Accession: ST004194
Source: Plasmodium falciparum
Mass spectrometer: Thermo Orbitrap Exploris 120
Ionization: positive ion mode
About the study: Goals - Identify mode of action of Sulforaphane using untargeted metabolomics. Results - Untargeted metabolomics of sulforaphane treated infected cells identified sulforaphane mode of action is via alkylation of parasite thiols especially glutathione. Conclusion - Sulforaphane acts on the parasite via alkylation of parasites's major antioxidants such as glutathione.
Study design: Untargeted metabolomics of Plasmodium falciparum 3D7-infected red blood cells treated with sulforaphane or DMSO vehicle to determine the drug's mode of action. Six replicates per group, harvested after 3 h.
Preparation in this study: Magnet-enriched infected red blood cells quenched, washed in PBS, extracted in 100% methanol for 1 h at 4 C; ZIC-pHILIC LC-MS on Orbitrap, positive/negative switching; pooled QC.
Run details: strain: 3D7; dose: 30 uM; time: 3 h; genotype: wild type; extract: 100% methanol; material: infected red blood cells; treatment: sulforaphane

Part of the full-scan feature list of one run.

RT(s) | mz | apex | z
189 | 648.229 | 1.2e6 | -
189 | 654.515 | 1.1e6 | -
189 | 648.594 | 7.8e5 | -
189 | 744.356 | 7.0e5 | -
190 | 652.230 | 1.9e6 | -
190 | 705.222 | 1.2e6 | -
190 | 815.634 | 8.5e5 | -
190 | 838.559 | 5.6e5 | -
190 | 729.527 | 5.4e5 | -
191 | 78.287 | 8.3e5 | -
191 | 760.695 | 6.8e5 | -
192 | 522.356 | 1.6e6 | -
192 | 636.494 | 1.1e6 | -
192 | 793.558 | 8.9e5 | -
192 | 661.529 | 7.1e5 | -
192 | 678.507 | 4.4e5 | -
192 | 184.073 | 1.7e6 | -
192 | 685.432 | 1.7e6 | -
192 | 228.196 | 1.4e6 | -
192 | 648.684 | 1.1e6 | -
192 | 667.723 | 1.0e6 | -
192 | 758.533 | 7.2e5 | -
192 | 424.342 | 6.2e5 | -
192 | 577.519 | 5.5e5 | -
193 | 426.358 | 2.0e6 | -
193 | 656.415 | 1.9e6 | -
193 | 480.345 | 1.6e6 | -
193 | 666.087 | 1.1e6 | -
193 | 648.409 | 9.5e5 | -
193 | 664.329 | 8.5e5 | -
193 | 627.698 | 7.7e5 | -
193 | 690.769 | 7.1e5 | -
193 | 508.376 | 6.8e5 | -
193 | 786.537 | 5.0e5 | -
193 | 80.037 | 4.4e5 | -
194 | 695.438 | 1.3e6 | -
194 | 510.392 | 8.8e5 | -
194 | 662.572 | 5.5e5 | -
194 | 665.865 | 4.4e5 | -
195 | 658.717 | 1.7e6 | -
